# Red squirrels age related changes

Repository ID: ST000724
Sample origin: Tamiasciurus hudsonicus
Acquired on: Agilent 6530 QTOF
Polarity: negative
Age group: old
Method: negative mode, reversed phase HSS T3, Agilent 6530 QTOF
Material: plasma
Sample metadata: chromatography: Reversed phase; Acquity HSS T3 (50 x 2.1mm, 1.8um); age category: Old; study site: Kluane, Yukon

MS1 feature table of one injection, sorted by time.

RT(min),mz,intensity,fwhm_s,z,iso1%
24.37,203.972,1.9e3,19,-,-
24.37,753.550,1.8e3,5,1,46
24.38,852.572,1.1e4,6,1,48
24.40,679.515,3.2e3,12,1,46
24.43,600.521,3.4e3,4,1,39
24.44,710.514,1.8e3,3,-,-
24.45,734.514,2.1e3,5,1,56
24.45,888.543,2.0e3,6,1,50
24.46,939.727,2.4e3,7,1,63
24.47,528.273,2.8e3,14,-,-
24.47,633.450,1.7e3,5,1,49
24.48,985.699,3.0e3,7,1,70
24.48,619.424,2.3e3,4,1,36
24.48,305.180,2.1e3,4,-,-
24.48,767.543,1.9e3,8,-,-
24.48,333.212,1.9e3,3,-,-
24.48,876.577,3.2e3,6,-,-
24.48,609.399,2.7e3,4,1,36
24.48,772.590,2.6e3,3,-,-
24.48,773.564,2.4e3,3,-,-
24.49,572.482,9.7e3,4,1,40
24.49,722.513,3.4e3,4,1,50
24.49,696.499,2.7e3,4,1,59
24.49,696.604,1.8e3,4,1,46
24.51,814.561,2.7e3,5,-,-
24.52,860.526,2.1e3,5,-,-
24.53,938.534,2.5e3,3,1,53
24.53,836.581,2.4e3,4,1,67
24.53,217.952,1.1e4,10,-,-
24.54,842.548,9.0e3,4,1,52
24.54,920.563,8.9e3,3,1,51
24.54,353.343,3.2e3,4,1,31
24.54,231.931,2.1e3,10,-,-
24.54,988.552,1.7e3,4,1,51
24.57,790.559,4.0e3,4,1,56
24.58,129.936,6.1e3,26,-,-
24.58,173.927,7.2e3,26,-,-
24.61,820.550,8.0e3,11,-,-
24.61,741.765,1.8e3,5,-,-
24.63,914.523,1.9e3,6,1,56
